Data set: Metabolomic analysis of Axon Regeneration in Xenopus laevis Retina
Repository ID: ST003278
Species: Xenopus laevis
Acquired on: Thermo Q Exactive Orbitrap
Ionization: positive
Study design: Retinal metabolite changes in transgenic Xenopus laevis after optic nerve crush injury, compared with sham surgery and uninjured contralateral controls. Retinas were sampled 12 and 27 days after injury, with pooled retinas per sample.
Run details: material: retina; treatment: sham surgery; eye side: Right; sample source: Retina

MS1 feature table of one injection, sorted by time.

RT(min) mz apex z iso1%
2.11 124.0868 2.0e5 - -
2.11 209.2008 2.0e5 - -
2.11 85.0765 2.0e5 - -
2.11 464.2936 2.0e5 - -
2.11 283.1744 1.9e5 - -
2.11 133.0758 1.9e5 - -
2.11 830.4996 1.9e5 - -
2.11 169.1332 1.9e5 - -
2.11 272.2576 1.9e5 - -
2.11 172.9794 1.8e5 - -
2.11 638.4011 1.8e5 - -
2.11 840.5650 1.8e5 - -
2.11 340.3565 1.8e5 - -
2.11 474.2904 1.8e5 - -
2.12 87.7090 7.1e4 - -
2.16 75.1008 1.3e6 - -
2.16 106.0864 2.6e5 - -
2.16 74.0957 2.2e5 - -
2.16 114.0662 1.9e5 - -
2.16 87.7074 1.5e5 - -
2.16 157.1695 1.2e5 - -
2.16 122.0810 1.0e5 - -
2.16 96.0640 9.1e4 - -
2.16 87.7065 8.2e4 - -
2.16 424.3616 7.0e4 - -
2.25 587.2728 2.5e5 - -
2.25 597.3377 2.4e5 1 26
2.25 675.3247 2.0e5 - -
2.25 631.2989 1.9e5 1 38
2.25 285.3269 1.8e5 1 32
2.25 719.3509 1.2e5 - -
2.25 729.4159 1.2e5 - -
2.25 121.0161 1.1e5 - -
2.25 763.3772 8.4e4 - -
2.25 278.0663 7.3e4 - -
2.25 721.3477 7.0e4 - -
2.26 344.2267 1.5e6 1 13
2.26 102.1279 1.5e6 1 4
2.26 118.1226 1.4e6 - -
2.26 88.1124 1.3e6 - -
2.26 388.2527 1.3e6 1 22
2.26 82.0530 1.1e6 - -
2.26 139.1226 1.1e6 - -
2.26 432.2789 1.0e6 1 21
2.26 532.3826 1.0e6 1 32
2.26 141.1382 9.9e5 1 11
2.26 256.1746 9.7e5 1 11
2.26 233.2005 9.7e5 1 14
2.26 576.4087 9.4e5 1 34
2.26 118.0862 9.3e5 - -
2.26 273.1663 9.0e5 1 10
2.26 79.9901 8.9e5 - -
2.26 228.2679 8.7e5 1 15
2.26 167.1538 8.4e5 1 12
2.26 111.0917 8.2e5 - -
2.26 217.1040 8.0e5 1 11
2.26 328.2318 8.0e5 1 16
2.26 222.1693 7.9e5 - -
2.26 203.1749 7.9e5 1 12
2.26 305.1560 7.8e5 1 12
2.26 620.4348 7.8e5 1 30
2.26 488.3565 7.8e5 1 31
2.26 130.1588 7.7e5 1 9
2.26 69.0453 7.6e5 - -
2.26 282.3146 7.5e5 1 23
2.26 566.3436 7.5e5 1 27
2.26 212.1486 7.4e5 - -
2.26 346.3092 7.4e5 1 22
2.26 476.3050 7.3e5 1 16
2.26 97.0399 7.3e5 - -
2.26 296.2422 7.2e5 1 11
2.26 610.3696 7.2e5 1 35
2.26 353.1441 6.9e5 1 28
2.26 522.3176 6.7e5 1 18
2.26 263.0880 6.7e5 1 21
2.26 308.2421 6.7e5 1 14
2.26 337.1452 6.3e5 1 19
2.26 208.1174 6.3e5 - -
2.26 182.1899 6.3e5 - -
2.26 250.2005 6.2e5 - -
2.26 261.1300 5.9e5 1 14
2.26 195.1222 5.8e5 - -
2.26 210.1330 5.8e5 - -
2.26 664.4609 5.4e5 1 30
2.26 132.1016 5.3e5 - -
2.26 196.2055 5.2e5 1 19
2.26 654.3956 5.1e5 1 28
2.26 520.3311 5.0e5 1 15
2.26 285.2891 5.0e5 - -
2.26 268.2109 4.9e5 1 11
2.26 318.2781 4.8e5 1 23
2.26 444.3305 4.7e5 1 33
2.26 314.3043 4.6e5 - -
2.26 349.1820 4.4e5 1 20
2.26 313.3202 4.4e5 1 26
2.26 101.1075 4.3e5 - -
2.26 258.2783 4.3e5 - -
2.26 73.0765 4.3e5 - -
2.26 698.4217 4.3e5 1 37
2.26 326.3770 4.3e5 1 20
2.26 368.4238 4.3e5 1 24
2.26 116.1070 4.3e5 - -
2.26 271.2735 4.2e5 1 18
2.26 153.1382 4.1e5 - -
2.26 393.2081 4.1e5 1 16
2.26 138.0659 4.1e5 - -
2.26 478.2914 4.0e5 1 29
2.26 372.2579 3.8e5 - -
2.26 97.0763 3.8e5 - -
2.26 251.1846 3.8e5 - -
2.26 127.1228 3.8e5 - -
2.26 708.4870 3.7e5 1 30
2.26 299.3048 3.7e5 - -
2.26 106.0864 3.7e5 - -
2.26 366.2909 3.6e5 1 18
2.26 128.1180 3.5e5 - -
2.26 114.1277 3.5e5 - -
2.26 90.0917 3.4e5 - -
2.26 472.3619 3.4e5 1 27
2.26 195.1487 3.3e5 - -
2.26 215.1248 3.3e5 - -
2.26 144.9817 3.3e5 - -
2.26 378.1968 3.2e5 - -
2.26 338.2597 3.1e5 - -
2.26 169.1443 3.0e5 - -
2.26 155.1441 3.0e5 - -
2.26 278.2318 2.9e5 - -
2.26 239.1481 2.9e5 - -
2.26 193.1330 2.9e5 - -
2.26 348.3248 2.8e5 - -
2.26 270.2783 2.8e5 - -
2.26 336.2732 2.8e5 - -
2.26 158.1535 2.8e5 - -
2.26 277.1131 2.7e5 1 19
2.26 493.3119 2.7e5 1 31
2.26 119.1178 2.7e5 - -
2.26 428.3358 2.7e5 - -
2.26 233.1741 2.6e5 - -
2.26 331.2079 2.6e5 - -
2.26 129.1020 2.6e5 - -
2.26 409.1820 2.5e5 - -
2.26 122.0811 2.5e5 - -
2.26 365.1560 2.4e5 - -
2.26 312.2886 2.4e5 - -
2.26 132.0029 2.4e5 - -
2.26 462.2965 2.3e5 1 34
2.26 88.0760 2.3e5 - -
2.26 516.3877 2.3e5 - -
2.26 313.1974 2.3e5 - -
2.26 416.2839 2.3e5 - -
2.26 506.3228 2.3e5 1 45
2.26 155.1538 2.3e5 - -
2.26 400.3045 2.3e5 - -
2.26 437.2343 2.2e5 - -
2.26 277.0768 2.2e5 - -
2.26 564.3573 2.2e5 - -
2.26 742.4481 2.2e5 1 39
2.26 242.2834 2.2e5 - -
2.26 296.2937 2.1e5 - -
2.26 146.9799 2.1e5 - -
2.26 321.1298 2.1e5 - -
2.26 255.1558 2.1e5 - -
2.26 453.2080 2.1e5 - -
2.26 334.2860 2.0e5 - -
2.26 350.1657 2.0e5 - -
2.26 342.3356 2.0e5 - -
2.26 129.1384 2.0e5 - -
2.26 122.0963 2.0e5 - -
2.26 270.3145 2.0e5 - -
2.26 330.3144 1.9e5 - -
2.26 72.0813 1.9e5 - -
2.26 183.1618 1.9e5 - -
2.26 641.3640 1.9e5 1 45
2.26 553.3116 1.9e5 1 41
2.26 326.2526 1.9e5 - -
2.26 155.1174 1.8e5 - -
2.26 752.5131 1.8e5 1 43
2.26 114.0662 1.8e5 - -
2.26 160.1328 1.7e5 - -
2.26 527.2731 1.7e5 - -
2.26 91.0544 1.7e5 - -
2.26 138.1217 1.7e5 - -
2.26 148.0964 1.7e5 - -
2.26 312.3614 1.7e5 - -
2.26 786.4739 1.6e5 - -
2.26 560.4137 1.6e5 - -
2.26 143.1175 1.6e5 - -
2.26 230.2471 1.6e5 - -
2.26 173.0780 1.6e5 - -
2.26 202.1795 1.6e5 - -
2.26 301.2841 1.6e5 - -
2.26 159.1123 1.6e5 - -
2.26 329.3151 1.6e5 - -
2.26 277.1040 1.6e5 - -
2.26 144.1379 1.6e5 - -
2.26 75.0939 1.5e5 - -
2.26 460.3099 1.5e5 - -
2.26 483.2469 1.5e5 - -
2.26 537.3381 1.5e5 - -
2.26 354.2837 1.5e5 - -
2.26 543.2468 1.5e5 - -
2.26 374.3403 1.5e5 - -
2.26 84.0578 1.5e5 - -
2.26 434.2653 1.5e5 - -
2.26 71.0820 1.5e5 - -
2.26 206.1019 1.4e5 - -
2.26 136.0502 1.4e5 - -
2.26 150.1273 1.4e5 - -
2.26 291.2154 1.4e5 - -
2.26 280.1900 1.4e5 - -
2.26 169.1695 1.4e5 - -
2.26 124.0868 1.4e5 - -
2.26 252.1434 1.4e5 - -
2.26 509.2860 1.3e5 - -
2.26 205.1905 1.3e5 - -
2.26 481.2603 1.3e5 - -
2.26 350.3254 1.3e5 - -
2.26 138.0910 1.3e5 - -
2.26 156.1491 1.3e5 - -
2.26 387.0858 1.3e5 - -
2.26 136.1118 1.3e5 - -
2.26 228.2317 1.3e5 - -
2.26 685.3906 1.3e5 - -
2.26 581.3639 1.3e5 - -
2.26 448.3615 1.3e5 - -
2.26 217.0772 1.3e5 - -
2.26 233.0779 1.2e5 - -
2.26 142.1336 1.2e5 - -
2.26 164.0914 1.2e5 - -
2.26 371.0910 1.2e5 - -
2.26 322.1344 1.2e5 - -
2.26 302.2833 1.2e5 - -
2.26 133.0758 1.2e5 - -
2.26 336.3098 1.2e5 - -
2.26 286.3095 1.2e5 - -
2.26 449.2857 1.2e5 - -
2.26 295.0874 1.1e5 - -
2.26 210.1694 1.1e5 - -
2.26 541.2604 1.1e5 - -
2.26 349.3282 1.1e5 - -
2.26 117.1022 1.1e5 - -
2.26 550.3484 1.1e5 - -
2.26 364.3407 1.1e5 - -
2.26 376.3561 1.1e5 - -
2.26 272.2938 1.1e5 - -
2.26 157.1332 1.1e5 - -
2.26 403.1920 1.1e5 - -
2.26 571.2988 1.0e5 - -
2.26 181.1694 1.0e5 - -
2.26 185.1588 1.0e5 - -
2.26 495.0887 1.0e5 - -
2.26 212.2002 9.9e4 - -
2.26 657.3958 9.9e4 - -
2.26 156.0417 9.8e4 - -
2.26 615.3246 9.7e4 - -
2.26 200.2003 9.6e4 - -
2.26 114.1026 9.5e4 - -
2.26 405.0519 9.5e4 - -
2.26 171.1487 9.2e4 - -
2.26 96.0559 9.2e4 - -
2.26 242.2470 9.1e4 - -
2.26 659.3505 9.0e4 - -
2.26 84.0812 8.9e4 - -
2.26 166.1070 8.9e4 - -
2.26 101.0711 8.8e4 - -
2.26 196.1439 8.8e4 - -
2.26 405.2597 8.7e4 - -
2.26 340.2567 8.7e4 - -
2.26 361.1452 8.7e4 - -
2.26 140.0678 8.7e4 - -
2.26 796.5390 8.4e4 - -
2.26 550.6265 8.4e4 - -
2.26 703.3770 8.3e4 - -
2.26 625.3900 8.3e4 - -
2.26 174.1483 8.2e4 - -
2.26 316.3200 8.1e4 - -
2.26 121.9743 8.0e4 - -
2.26 87.7049 8.0e4 - -
2.26 106.0652 8.0e4 - -
2.26 172.1690 8.0e4 - -
2.26 131.1176 7.8e4 - -
2.26 512.4144 7.8e4 - -
2.26 677.3216 7.7e4 - -
2.26 368.3510 7.7e4 - -
2.26 183.1488 7.6e4 - -
2.26 120.0556 7.4e4 - -
2.26 188.1640 7.4e4 - -
2.26 99.0919 7.4e4 - -
2.26 594.3742 7.2e4 - -
2.26 773.4419 7.2e4 - -
2.26 254.2833 7.2e4 - -
2.26 154.1335 7.1e4 - -
2.26 590.4240 7.0e4 - -
2.26 608.3829 6.9e4 - -
2.26 145.1332 6.9e4 - -
2.26 132.0765 6.9e4 - -
2.26 99.0555 6.7e4 - -
2.33 79.9902 1.5e6 - -
2.33 300.3251 1.4e6 1 24
2.33 87.0920 1.3e6 - -
2.33 69.0453 1.1e6 - -
2.33 282.3147 9.1e5 1 20
2.33 273.1664 8.1e5 - -
2.33 87.1002 8.1e5 - -
2.33 203.1749 7.0e5 - -
2.33 167.1539 6.2e5 - -
2.33 346.3093 5.6e5 - -
2.33 361.3645 4.3e5 - -
2.33 325.1535 4.0e5 - -
2.33 111.0917 3.9e5 - -
2.33 597.3380 3.7e5 1 23
2.33 320.2882 3.6e5 - -
2.33 326.3771 3.6e5 - -
2.33 365.1562 3.6e5 - -
2.33 97.0763 3.5e5 - -
2.33 553.3121 3.3e5 - -
2.33 313.3202 3.3e5 - -
2.33 587.2732 3.2e5 1 26
2.33 331.2080 3.2e5 - -
2.33 409.1821 3.0e5 1 19
2.33 314.3042 3.0e5 - -
2.33 631.2990 2.9e5 1 36
2.33 453.2082 2.7e5 - -
2.33 321.1299 2.6e5 - -
2.33 348.3249 2.6e5 - -
2.33 641.3643 2.6e5 - -
2.33 313.1975 2.2e5 - -
2.33 160.1328 2.1e5 - -
2.33 242.2835 2.1e5 - -
2.33 277.1132 2.1e5 - -
2.33 685.3902 2.1e5 - -
2.33 675.3251 2.0e5 1 39
2.33 270.2783 2.0e5 - -
2.33 342.3355 1.9e5 - -
2.33 509.2861 1.9e5 - -
2.33 296.2938 1.9e5 - -
2.33 543.2468 1.8e5 - -
2.33 497.2344 1.8e5 - -
2.33 483.2469 1.8e5 - -
2.33 121.0162 1.7e5 - -
2.33 270.3146 1.6e5 - -
2.33 374.3404 1.6e5 - -
2.33 571.2990 1.6e5 - -
2.33 719.3510 1.6e5 - -
2.33 94.0654 1.5e5 - -
2.33 449.2860 1.5e5 - -
2.33 306.3055 1.4e5 - -
2.33 625.3902 1.4e5 - -
2.33 400.3046 1.4e5 - -
2.33 129.1384 1.2e5 - -
2.33 302.2834 1.2e5 - -
2.33 81.9883 1.2e5 - -
2.33 387.0859 1.1e5 - -
2.33 368.3511 1.1e5 - -
2.33 188.1640 1.1e5 - -
2.33 326.2526 1.0e5 - -
2.33 91.0544 1.0e5 - -
2.33 330.3144 9.6e4 - -
2.33 729.4164 9.6e4 - -
2.33 332.2703 9.5e4 - -
2.33 796.5388 9.5e4 - -
2.33 233.0779 9.3e4 - -
2.33 144.1379 9.2e4 - -
2.33 143.1176 9.1e4 - -
2.33 121.9743 9.1e4 - -
2.33 329.3150 9.0e4 - -
2.33 615.3248 8.7e4 - -
2.33 465.2597 8.5e4 - -
2.33 334.2860 7.8e4 - -
2.33 525.2868 7.7e4 - -
2.33 480.2882 7.5e4 - -
2.33 340.3927 7.0e4 - -
2.33 149.0818 6.8e4 - -
2.42 118.0862 1.0e6 - -
2.42 273.1663 9.5e5 1 13
2.42 282.3147 9.3e5 1 21
2.42 217.1041 9.1e5 - -
2.42 203.1749 8.7e5 - -
2.42 208.1174 8.6e5 - -
2.42 167.1539 7.6e5 - -
2.42 261.1300 6.3e5 - -
2.42 87.1002 5.3e5 - -
2.42 215.1248 4.9e5 - -
2.42 144.9818 4.8e5 - -
2.42 119.1179 4.4e5 - -
2.42 349.1821 3.6e5 - -
2.42 160.1328 3.3e5 - -
2.42 155.1441 3.1e5 - -
2.42 409.1821 2.8e5 - -
2.42 83.0589 2.7e5 - -
2.42 313.1974 2.7e5 - -
2.42 153.1382 2.6e5 - -
2.42 331.2080 2.5e5 - -
2.42 183.1618 2.4e5 - -
2.42 285.3270 2.3e5 - -
2.42 150.1274 2.1e5 - -
2.42 393.2081 2.1e5 - -
2.42 173.0781 2.0e5 - -
2.42 146.9800 1.9e5 - -
2.42 132.0030 1.8e5 - -
